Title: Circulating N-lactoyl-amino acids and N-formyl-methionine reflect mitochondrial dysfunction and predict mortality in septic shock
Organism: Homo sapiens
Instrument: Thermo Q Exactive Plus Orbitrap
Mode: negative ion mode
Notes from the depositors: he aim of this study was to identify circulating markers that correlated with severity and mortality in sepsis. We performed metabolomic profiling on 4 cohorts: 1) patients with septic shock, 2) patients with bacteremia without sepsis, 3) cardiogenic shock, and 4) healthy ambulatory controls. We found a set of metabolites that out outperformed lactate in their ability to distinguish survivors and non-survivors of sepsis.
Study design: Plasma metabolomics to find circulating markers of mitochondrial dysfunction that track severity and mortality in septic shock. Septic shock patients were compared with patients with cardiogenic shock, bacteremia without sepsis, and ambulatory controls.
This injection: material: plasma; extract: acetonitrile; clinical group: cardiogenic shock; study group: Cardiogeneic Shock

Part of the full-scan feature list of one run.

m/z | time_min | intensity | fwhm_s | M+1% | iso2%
337.168 | 2.60 | 1.7e5 | 11 | - | -
189.077 | 2.60 | 1.6e5 | 10 | - | -
530.310 | 2.60 | 1.6e5 | 13 | - | -
159.066 | 2.60 | 1.5e5 | 16 | - | -
138.020 | 2.60 | 1.5e5 | 12 | - | -
138.986 | 2.60 | 1.4e5 | 11 | - | -
120.017 | 2.60 | 1.2e5 | 11 | - | -
167.108 | 2.60 | 1.2e5 | 21 | - | -
151.024 | 2.60 | 1.1e5 | 13 | - | -
186.077 | 2.60 | 1.1e5 | 13 | - | -
363.165 | 2.60 | 1.1e5 | 11 | - | -
350.175 | 2.60 | 1.0e5 | 12 | - | -
179.071 | 2.60 | 9.9e4 | 12 | - | -
318.996 | 2.60 | 9.5e4 | 10 | - | -
116.035 | 2.60 | 9.3e4 | 15 | - | -
197.093 | 2.60 | 9.2e4 | 13 | - | -
128.010 | 2.60 | 9.1e4 | 12 | - | -
335.152 | 2.60 | 9.1e4 | 12 | - | -
246.981 | 2.60 | 9.1e4 | 15 | - | -
187.038 | 2.60 | 9.0e4 | 12 | - | -
112.999 | 2.60 | 8.7e4 | 15 | - | -
122.976 | 2.60 | 8.5e4 | 24 | - | -
208.007 | 2.60 | 8.5e4 | 13 | - | -
77.970 | 2.60 | 8.2e4 | 7 | - | -
219.124 | 2.60 | 7.9e4 | 18 | - | -
198.966 | 2.60 | 7.8e4 | 15 | - | -
358.087 | 2.60 | 7.7e4 | 10 | - | -
367.009 | 2.60 | 7.0e4 | 5 | - | -
96.985 | 2.60 | 6.8e4 | 7 | - | -
305.161 | 2.60 | 6.6e4 | 6 | - | -
255.114 | 2.60 | 6.4e4 | 11 | - | -
224.056 | 2.60 | 6.3e4 | 15 | - | -
301.156 | 2.60 | 6.3e4 | 12 | - | -
164.072 | 2.60 | 6.1e4 | 18 | - | -
231.160 | 2.60 | 5.5e4 | 7 | - | -
536.266 | 2.60 | 5.0e4 | 16 | - | -
112.004 | 2.62 | 2.6e5 | 13 | - | -
245.093 | 2.62 | 1.9e5 | 11 | - | -
216.034 | 2.62 | 1.7e5 | 12 | - | -
161.056 | 2.62 | 1.3e5 | 13 | - | -
507.224 | 2.62 | 1.3e5 | 13 | - | -
166.984 | 2.62 | 1.2e5 | 15 | - | -
102.020 | 2.62 | 1.0e5 | 13 | - | -
139.007 | 2.62 | 1.0e5 | 13 | - | -
201.077 | 2.62 | 8.5e4 | 16 | - | -
89.043 | 2.62 | 8.5e4 | 10 | - | -
289.002 | 2.62 | 8.4e4 | 20 | - | -
148.044 | 2.62 | 8.0e4 | 8 | - | -
344.157 | 2.62 | 7.9e4 | 12 | - | -
154.051 | 2.62 | 7.7e4 | 10 | - | -
136.991 | 2.62 | 5.7e4 | 11 | - | -
126.020 | 2.62 | 5.1e4 | 13 | - | -
197.994 | 2.62 | 4.8e4 | 7 | - | -
241.217 | 2.62 | 4.8e4 | 12 | - | -
167.035 | 2.64 | 1.3e5 | 22 | - | -
262.621 | 2.64 | 1.0e5 | 12 | - | -
104.007 | 2.64 | 1.0e5 | 13 | - | -
200.986 | 2.64 | 1.0e5 | 13 | - | -
343.167 | 2.64 | 9.0e4 | 12 | - | -
167.046 | 2.64 | 7.2e4 | 17 | - | -
158.046 | 2.64 | 5.9e4 | 10 | - | -
165.078 | 2.64 | 5.9e4 | 11 | - | -
216.124 | 2.64 | 5.3e4 | 7 | - | -
137.036 | 2.66 | 8.2e5 | 11 | 6 | -
92.023 | 2.66 | 4.1e5 | 10 | - | -
118.041 | 2.66 | 3.7e5 | 13 | - | -
131.035 | 2.66 | 3.0e5 | 16 | - | -
180.034 | 2.66 | 2.6e5 | 13 | - | -
173.082 | 2.66 | 2.0e5 | 16 | - | -
177.040 | 2.66 | 1.7e5 | 15 | - | -
204.971 | 2.66 | 1.6e5 | 16 | - | -
117.049 | 2.66 | 1.5e5 | 13 | - | -
136.052 | 2.66 | 1.5e5 | 13 | - | -
134.973 | 2.66 | 1.4e5 | 15 | - | -
171.066 | 2.66 | 1.4e5 | 15 | - | -
356.176 | 2.66 | 9.7e4 | 11 | - | -
451.316 | 2.66 | 8.8e4 | 13 | - | -
154.062 | 2.66 | 8.6e4 | 12 | - | -
183.061 | 2.66 | 8.4e4 | 11 | - | -
270.942 | 2.66 | 7.3e4 | 9 | - | -
194.068 | 2.66 | 7.1e4 | 8 | - | -
156.955 | 2.66 | 6.9e4 | 13 | - | -
222.026 | 2.66 | 6.9e4 | 15 | - | -
188.939 | 2.66 | 6.7e4 | 21 | - | -
323.019 | 2.66 | 6.6e4 | 12 | - | -
187.055 | 2.66 | 5.2e4 | 10 | - | -
109.029 | 2.66 | 5.0e4 | 12 | - | -
477.214 | 2.66 | 4.7e4 | 40 | - | -
197.032 | 2.69 | 6.0e5 | 12 | - | -
71.050 | 2.69 | 3.4e5 | 33 | - | -
245.068 | 2.69 | 2.9e5 | 13 | - | -
89.990 | 2.69 | 1.8e5 | 8 | - | -
86.982 | 2.69 | 1.7e5 | 8 | - | -
470.289 | 2.69 | 1.6e5 | 17 | 39 | -
161.082 | 2.69 | 1.5e5 | 17 | - | -
99.045 | 2.69 | 1.4e5 | 32 | - | -
90.015 | 2.69 | 1.3e5 | 6 | - | -
164.978 | 2.69 | 8.6e4 | 22 | - | -
290.104 | 2.69 | 7.3e4 | 15 | - | -
210.044 | 2.71 | 4.1e5 | 10 | - | -
208.062 | 2.71 | 3.1e5 | 11 | - | -
164.002 | 2.71 | 2.9e5 | 17 | - | -
173.045 | 2.71 | 2.1e5 | 24 | - | -
570.341 | 2.71 | 1.8e5 | 24 | 36 | -
143.035 | 2.71 | 1.6e5 | 19 | - | -
221.034 | 2.71 | 9.5e4 | 5 | - | -
199.007 | 2.71 | 7.6e4 | 17 | - | -
250.109 | 2.71 | 6.6e4 | 13 | - | -
147.012 | 2.71 | 5.9e4 | 10 | - | -
173.039 | 2.71 | 5.0e4 | 10 | - | -
325.050 | 2.71 | 4.0e4 | 15 | - | -
143.108 | 2.73 | 9.0e5 | 18 | 10 | -
140.047 | 2.73 | 5.5e5 | 11 | - | -
114.020 | 2.73 | 4.5e5 | 21 | - | -
213.017 | 2.73 | 3.5e5 | 10 | - | -
96.009 | 2.73 | 3.4e5 | 22 | - | -
219.037 | 2.73 | 2.5e5 | 9 | - | -
125.024 | 2.73 | 1.9e5 | 23 | - | -
215.014 | 2.73 | 1.5e5 | 10 | - | -
142.051 | 2.73 | 1.3e5 | 24 | - | -
190.994 | 2.73 | 9.8e4 | 12 | - | -
361.089 | 2.73 | 9.8e4 | 5 | - | -
194.004 | 2.73 | 9.2e4 | 12 | - | -
166.027 | 2.73 | 8.0e4 | 18 | - | -
122.037 | 2.73 | 7.5e4 | 11 | - | -
194.906 | 2.73 | 6.5e4 | 9 | - | -
105.019 | 2.73 | 6.0e4 | 13 | - | -
484.283 | 2.73 | 5.7e4 | 11 | - | -
368.208 | 2.73 | 5.0e4 | 12 | - | -
99.009 | 2.75 | 1.0e6 | 23 | 5 | -
117.052 | 2.75 | 4.7e5 | 23 | - | -
165.092 | 2.75 | 4.6e5 | 21 | - | -
96.970 | 2.75 | 2.4e5 | 9 | - | -
90.022 | 2.75 | 1.9e5 | 18 | - | -
117.042 | 2.75 | 9.1e4 | 33 | - | -
90.023 | 2.75 | 8.8e4 | 15 | - | -
119.068 | 2.75 | 4.8e4 | 22 | - | -
78.986 | 2.75 | 4.2e4 | 11 | - | -
293.055 | 2.77 | 1.1e6 | 9 | 12 | 30
257.078 | 2.77 | 7.9e5 | 11 | 11 | -
125.036 | 2.77 | 4.3e5 | 10 | - | -
200.017 | 2.77 | 3.6e5 | 13 | - | -
184.098 | 2.77 | 3.3e5 | 17 | 10 | -
258.044 | 2.77 | 2.7e5 | 11 | - | -
167.066 | 2.77 | 2.6e5 | 16 | - | -
227.087 | 2.77 | 2.5e5 | 15 | - | -
197.007 | 2.77 | 2.2e5 | 13 | - | -
172.022 | 2.77 | 1.8e5 | 20 | - | -
127.001 | 2.77 | 1.7e5 | 29 | - | -
203.027 | 2.77 | 1.7e5 | 13 | - | -
203.042 | 2.77 | 1.5e5 | 9 | - | -
130.011 | 2.77 | 1.1e5 | 18 | - | -
317.099 | 2.77 | 1.0e5 | 10 | - | -
221.999 | 2.77 | 9.8e4 | 13 | - | -
511.302 | 2.77 | 8.3e4 | 13 | - | -
199.038 | 2.77 | 7.3e4 | 9 | - | -
122.024 | 2.77 | 6.0e4 | 16 | - | -
197.022 | 2.77 | 5.7e4 | 6 | - | -
208.935 | 2.77 | 5.5e4 | 7 | - | -
214.054 | 2.77 | 5.3e4 | 12 | - | -
345.094 | 2.77 | 4.9e4 | 6 | - | -
148.983 | 2.77 | 4.3e4 | 11 | - | -
144.967 | 2.77 | 4.1e4 | 17 | - | -
211.056 | 2.77 | 3.6e4 | 6 | - | -
128.035 | 2.79 | 6.5e5 | 11 | 7 | -
145.025 | 2.79 | 1.4e5 | 17 | - | -
86.970 | 2.79 | 1.2e5 | 15 | - | -
243.104 | 2.79 | 9.3e4 | 11 | - | -
144.067 | 2.79 | 7.5e4 | 23 | - | -
73.041 | 2.79 | 6.0e4 | 17 | - | -
258.992 | 2.79 | 5.4e4 | 7 | - | -
225.009 | 2.79 | 4.9e4 | 9 | - | -
348.104 | 2.79 | 4.3e4 | 7 | - | -
320.074 | 2.81 | 2.1e5 | 9 | - | -
300.039 | 2.81 | 7.7e4 | 27 | - | -
290.071 | 2.81 | 7.3e4 | 13 | - | -
244.029 | 2.81 | 4.5e4 | 11 | - | -
149.945 | 2.81 | 4.1e4 | 27 | - | -
134.061 | 2.83 | 1.0e6 | 4 | - | -
229.002 | 2.83 | 1.7e5 | 22 | - | -
227.054 | 2.83 | 1.3e5 | 15 | - | -
90.010 | 2.83 | 6.6e4 | 10 | - | -
242.985 | 2.83 | 5.9e4 | 47 | - | -
129.030 | 2.83 | 3.9e4 | 18 | - | -
216.088 | 2.83 | 3.6e4 | 23 | - | -
436.136 | 2.85 | 6.5e5 | 9 | 22 | -
87.045 | 2.85 | 6.0e5 | 17 | 5 | -
169.012 | 2.85 | 2.0e5 | 22 | - | -
117.070 | 2.85 | 1.3e5 | 17 | - | -
230.064 | 2.85 | 1.1e5 | 13 | - | -
163.061 | 2.85 | 7.8e4 | 13 | - | -
178.026 | 2.85 | 6.7e4 | 5 | - | -
210.088 | 2.85 | 6.6e4 | 11 | - | -
346.124 | 2.85 | 5.4e4 | 5 | - | -
223.082 | 2.85 | 4.0e4 | 9 | - | -
346.223 | 2.85 | 3.5e4 | 12 | - | -
175.014 | 2.85 | 3.5e4 | 9 | - | -
117.052 | 2.87 | 3.4e5 | 11 | - | -
281.124 | 2.87 | 1.0e5 | 12 | - | -
196.047 | 2.87 | 8.3e4 | 12 | - | -
